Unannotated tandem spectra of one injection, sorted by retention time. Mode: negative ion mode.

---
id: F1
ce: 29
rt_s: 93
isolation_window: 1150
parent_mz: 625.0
mz: [77.0, 99.9, 115.9, 116.9, 136.9, 154.9, 155.0, 159.9, 160.9, 160.9, 176.9, 177.9, 178.9, 188.9, 196.9, 214.9, 218.9, 274.9]
I: [17, 32, 17, 88, 27, 31, 40, 100, 20, 20, 17, 59, 38, 17, 80, 58, 29, 62]

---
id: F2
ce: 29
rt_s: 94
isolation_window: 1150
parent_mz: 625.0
mz: [77.0, 99.9, 115.9, 116.9, 136.9, 136.9, 150.0, 155.0, 155.0, 159.9, 160.9, 176.9, 177.9, 178.9, 196.9, 214.9, 218.9, 274.9]
I: [18, 27, 16, 78, 17, 29, 18, 29, 29, 100, 23, 22, 59, 43, 76, 47, 29, 59]

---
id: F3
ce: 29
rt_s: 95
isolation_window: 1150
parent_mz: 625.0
mz: [77.0, 99.9, 115.9, 116.9, 136.9, 155.0, 155.0, 159.9, 160.9, 176.9, 177.9, 178.9, 196.9, 214.9, 218.9, 236.9, 274.9, 274.9]
I: [18, 25, 15, 77, 30, 28, 26, 100, 22, 19, 48, 42, 69, 53, 27, 18, 50, 46]

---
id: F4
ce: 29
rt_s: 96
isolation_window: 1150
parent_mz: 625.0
mz: [77.0, 99.9, 115.9, 116.9, 136.9, 154.9, 155.0, 159.9, 160.9, 160.9, 176.9, 177.9, 178.9, 196.9, 214.9, 218.9, 236.9, 274.9]
I: [16, 27, 15, 72, 29, 24, 30, 100, 16, 17, 19, 46, 33, 65, 44, 27, 15, 46]

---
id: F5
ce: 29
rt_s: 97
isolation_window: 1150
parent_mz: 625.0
mz: [77.0, 99.9, 115.9, 116.9, 136.9, 154.9, 155.0, 155.0, 159.9, 160.9, 176.9, 177.9, 178.9, 196.9, 214.9, 218.9, 274.9, 276.9]
I: [14, 30, 22, 75, 27, 28, 27, 26, 100, 24, 23, 57, 42, 68, 52, 33, 51, 15]

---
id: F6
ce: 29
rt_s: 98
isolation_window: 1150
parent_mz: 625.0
mz: [77.0, 99.9, 115.9, 116.9, 136.9, 154.9, 155.0, 159.9, 160.9, 176.9, 177.9, 178.9, 188.9, 196.9, 214.9, 218.9, 236.9, 274.9]
I: [16, 32, 15, 70, 29, 29, 28, 100, 18, 20, 45, 38, 14, 69, 45, 30, 16, 53]

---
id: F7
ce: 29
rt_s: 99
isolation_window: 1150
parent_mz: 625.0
mz: [77.0, 99.9, 115.9, 116.9, 136.9, 154.9, 155.0, 159.9, 160.9, 176.9, 176.9, 177.9, 178.9, 196.9, 214.9, 218.9, 236.9, 274.9]
I: [18, 32, 20, 78, 27, 26, 33, 100, 20, 18, 17, 51, 37, 73, 51, 26, 19, 62]

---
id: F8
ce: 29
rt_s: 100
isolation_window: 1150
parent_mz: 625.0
mz: [77.0, 99.9, 115.9, 116.9, 136.9, 154.9, 155.0, 159.9, 160.9, 176.9, 177.9, 178.9, 196.9, 214.9, 218.9, 236.9, 274.9]
I: [18, 31, 21, 81, 34, 33, 36, 100, 23, 23, 58, 47, 77, 69, 38, 23, 60]

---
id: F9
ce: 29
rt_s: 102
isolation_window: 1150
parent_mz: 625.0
mz: [77.0, 99.9, 115.9, 116.9, 136.9, 155.0, 155.0, 159.9, 160.9, 176.9, 176.9, 177.9, 178.9, 196.9, 214.9, 218.9, 218.9, 274.9]
I: [16, 30, 22, 67, 30, 28, 25, 100, 18, 19, 18, 48, 45, 64, 57, 20, 25, 66]

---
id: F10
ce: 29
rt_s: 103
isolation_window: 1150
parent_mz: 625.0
mz: [77.0, 99.9, 115.9, 116.9, 136.9, 154.9, 155.0, 159.9, 160.9, 176.9, 177.9, 178.9, 196.9, 214.9, 218.9, 236.9, 274.9]
I: [19, 37, 23, 78, 31, 25, 32, 100, 26, 24, 44, 42, 67, 57, 26, 17, 62]

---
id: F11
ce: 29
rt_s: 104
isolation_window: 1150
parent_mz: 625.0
mz: [77.0, 99.9, 115.9, 116.9, 136.9, 137.0, 154.9, 155.0, 159.9, 160.9, 176.9, 177.9, 178.9, 196.9, 214.9, 218.9, 274.9, 755.1]
I: [15, 32, 18, 72, 30, 29, 29, 31, 100, 22, 24, 53, 41, 69, 54, 27, 63, 16]

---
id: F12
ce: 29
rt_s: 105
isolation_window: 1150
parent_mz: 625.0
mz: [99.9, 115.9, 116.9, 136.9, 136.9, 154.9, 155.0, 159.9, 160.9, 176.9, 177.9, 178.9, 188.9, 196.9, 214.9, 214.9, 218.9, 274.9]
I: [30, 20, 86, 17, 35, 33, 29, 100, 21, 21, 64, 48, 16, 71, 20, 54, 34, 63]

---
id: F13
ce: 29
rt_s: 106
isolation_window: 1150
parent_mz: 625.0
mz: [99.9, 115.9, 116.9, 136.9, 154.9, 155.0, 159.9, 160.9, 176.9, 177.9, 178.9, 196.9, 214.9, 218.9, 236.9, 274.9]
I: [33, 20, 69, 30, 23, 23, 100, 20, 21, 44, 40, 64, 44, 26, 17, 55]

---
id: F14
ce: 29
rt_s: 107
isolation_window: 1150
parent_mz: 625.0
mz: [77.0, 99.9, 115.9, 116.9, 136.9, 137.0, 154.9, 155.0, 159.9, 160.9, 176.9, 177.9, 178.9, 196.9, 214.9, 214.9, 218.9, 274.9]
I: [16, 34, 21, 70, 28, 21, 28, 28, 100, 21, 22, 46, 36, 70, 39, 45, 30, 62]

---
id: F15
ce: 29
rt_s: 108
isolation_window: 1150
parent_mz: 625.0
mz: [77.0, 99.9, 115.9, 116.9, 136.9, 154.9, 155.0, 159.9, 160.9, 176.9, 177.9, 178.9, 196.9, 214.9, 218.9, 274.9, 276.9, 296.9]
I: [14, 29, 18, 71, 26, 27, 27, 100, 23, 20, 47, 41, 79, 45, 31, 61, 13, 14]

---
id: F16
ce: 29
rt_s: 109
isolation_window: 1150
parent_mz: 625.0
mz: [77.0, 99.9, 115.9, 116.9, 136.9, 154.9, 155.0, 159.9, 160.9, 176.9, 177.9, 178.9, 196.9, 214.9, 218.9, 218.9, 236.9, 274.9]
I: [19, 39, 21, 82, 39, 25, 29, 100, 23, 24, 55, 44, 74, 62, 27, 27, 16, 71]

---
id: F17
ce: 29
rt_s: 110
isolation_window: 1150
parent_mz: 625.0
mz: [77.0, 99.9, 115.9, 116.9, 136.9, 155.0, 159.9, 160.9, 176.9, 177.9, 178.9, 196.9, 214.9, 214.9, 218.9, 274.9, 296.9]
I: [13, 29, 22, 69, 24, 28, 100, 19, 21, 54, 36, 68, 43, 44, 26, 61, 14]

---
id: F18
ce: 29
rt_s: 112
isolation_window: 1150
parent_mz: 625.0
mz: [99.9, 115.9, 116.9, 136.9, 154.9, 155.0, 159.9, 160.9, 176.9, 177.9, 178.9, 196.9, 214.9, 214.9, 218.9, 236.9, 274.9, 276.9]
I: [35, 18, 69, 35, 27, 34, 100, 20, 19, 53, 44, 76, 26, 51, 22, 15, 55, 13]

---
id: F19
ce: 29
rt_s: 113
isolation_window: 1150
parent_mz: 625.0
mz: [77.0, 99.9, 116.9, 136.9, 154.9, 155.0, 159.9, 160.9, 176.9, 177.9, 178.9, 196.9, 214.9, 218.9, 236.9, 274.9, 276.9, 296.9]
I: [15, 34, 69, 30, 30, 31, 100, 20, 19, 44, 36, 66, 52, 23, 14, 63, 12, 13]

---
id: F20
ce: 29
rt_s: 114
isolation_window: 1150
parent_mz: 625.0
mz: [77.0, 99.9, 115.9, 116.9, 136.9, 136.9, 155.0, 155.0, 159.9, 160.9, 176.9, 177.9, 178.9, 196.9, 214.9, 218.9, 274.9, 889.8]
I: [18, 24, 14, 65, 12, 26, 26, 23, 100, 14, 20, 45, 34, 62, 39, 25, 55, 12]

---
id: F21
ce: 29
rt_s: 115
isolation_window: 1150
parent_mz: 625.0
mz: [77.0, 99.9, 115.9, 116.9, 136.9, 155.0, 159.9, 160.9, 176.9, 177.9, 178.9, 196.9, 214.9, 218.9, 236.9, 274.9, 957.5]
I: [16, 30, 18, 76, 23, 28, 100, 20, 21, 45, 41, 60, 49, 23, 15, 54, 13]

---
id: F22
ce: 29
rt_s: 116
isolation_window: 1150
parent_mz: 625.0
mz: [77.0, 99.9, 115.9, 116.9, 136.9, 154.9, 155.0, 155.0, 159.9, 160.9, 176.9, 177.9, 178.9, 196.9, 214.9, 214.9, 218.9, 274.9]
I: [18, 33, 20, 74, 27, 21, 30, 28, 100, 18, 18, 49, 40, 66, 46, 50, 32, 58]

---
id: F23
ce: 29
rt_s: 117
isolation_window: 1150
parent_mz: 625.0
mz: [79.0, 80.0, 81.0, 87.0, 97.0, 116.9, 124.0, 128.0, 136.0, 136.9, 137.0, 143.1, 159.9, 178.9, 196.9, 214.9, 265.1, 274.9]
I: [18, 25, 44, 34, 19, 37, 62, 20, 98, 18, 20, 17, 34, 23, 36, 34, 100, 35]

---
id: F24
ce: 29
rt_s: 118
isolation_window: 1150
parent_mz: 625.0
mz: [79.0, 80.0, 81.0, 87.0, 97.0, 116.9, 124.0, 127.0, 128.0, 129.1, 136.0, 143.1, 145.0, 178.9, 196.9, 214.9, 265.1, 274.9]
I: [11, 29, 44, 33, 15, 14, 62, 10, 14, 11, 92, 17, 11, 11, 18, 13, 100, 12]

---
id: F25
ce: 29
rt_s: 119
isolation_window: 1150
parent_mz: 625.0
mz: [80.0, 81.0, 87.0, 97.0, 116.9, 124.0, 128.0, 136.0, 143.1, 145.1, 159.9, 178.9, 196.9, 214.9, 214.9, 218.9, 265.1, 274.9]
I: [28, 51, 100, 48, 45, 61, 29, 67, 69, 32, 53, 35, 59, 40, 39, 29, 41, 41]

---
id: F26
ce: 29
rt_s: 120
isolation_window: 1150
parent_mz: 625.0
mz: [80.0, 87.0, 97.0, 97.0, 101.0, 116.9, 124.0, 128.0, 129.1, 136.9, 143.1, 145.1, 159.9, 178.9, 196.9, 214.9, 214.9, 274.9]
I: [46, 100, 57, 45, 37, 68, 43, 39, 44, 43, 70, 46, 64, 54, 78, 54, 56, 61]

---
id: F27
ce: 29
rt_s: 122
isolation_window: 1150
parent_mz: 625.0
mz: [80.0, 87.0, 97.0, 97.0, 101.0, 116.9, 136.9, 143.1, 145.1, 159.9, 174.0, 178.9, 196.9, 214.9, 214.9, 218.9, 220.1, 274.9]
I: [30, 100, 61, 35, 37, 50, 40, 54, 39, 65, 46, 36, 71, 48, 42, 30, 45, 53]

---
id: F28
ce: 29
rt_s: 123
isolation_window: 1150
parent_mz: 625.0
mz: [80.0, 87.0, 97.0, 97.0, 101.0, 116.9, 124.0, 136.9, 143.1, 159.9, 174.0, 178.9, 196.9, 214.9, 218.9, 220.1, 274.9, 274.9]
I: [59, 100, 60, 44, 44, 80, 60, 46, 56, 93, 63, 44, 95, 65, 39, 51, 64, 56]

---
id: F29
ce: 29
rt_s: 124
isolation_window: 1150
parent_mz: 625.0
mz: [80.0, 81.0, 87.0, 96.0, 97.0, 97.0, 116.9, 136.9, 143.1, 159.9, 178.9, 196.9, 214.9, 214.9, 265.1, 274.9, 346.1, 437.1]
I: [100, 19, 30, 55, 20, 16, 29, 15, 18, 32, 16, 30, 17, 21, 50, 24, 17, 16]

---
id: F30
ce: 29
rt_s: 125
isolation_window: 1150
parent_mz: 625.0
mz: [80.0, 87.0, 96.0, 97.0, 97.1, 116.9, 136.9, 143.1, 159.9, 177.9, 178.9, 196.9, 214.9, 218.9, 265.1, 274.9, 346.1, 437.1]
I: [100, 28, 56, 17, 13, 24, 15, 11, 30, 13, 16, 34, 18, 12, 53, 20, 12, 15]

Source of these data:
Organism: Mus musculus
Mass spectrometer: Waters Xevo-G2-XS
Study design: Metabolomics comparison of resident thymic macrophages with peritoneal cavity macrophages from mice. The study asks which metabolic pathways, notably the pentose phosphate pathway, characterise thymic macrophages. Three biological replicates per cell type were measured in triplicate injections.
Preparation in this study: Sorted 5x10^5 macrophages extracted with methanol, dried, reconstituted in water; UPLC BEH C18, ammonium hydroxide water/acetonitrile gradient; Xevo G2-XS QTof, negative mode; Progenesis QI.
Method: reversed phase C18, negative mode, Xevo G2-XS
Material: macrophages
This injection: biological repeat: 1; chromatography: Reversed phase; Acquity BEH C8 (100 x 2.1mm, 1.7um)
Study: Multiomics Analyses Reveal the Central Role of Pentose Phosphate Pathway in Resident Thymic Macrophages to Cope with Efferocytosis-Associated Stress
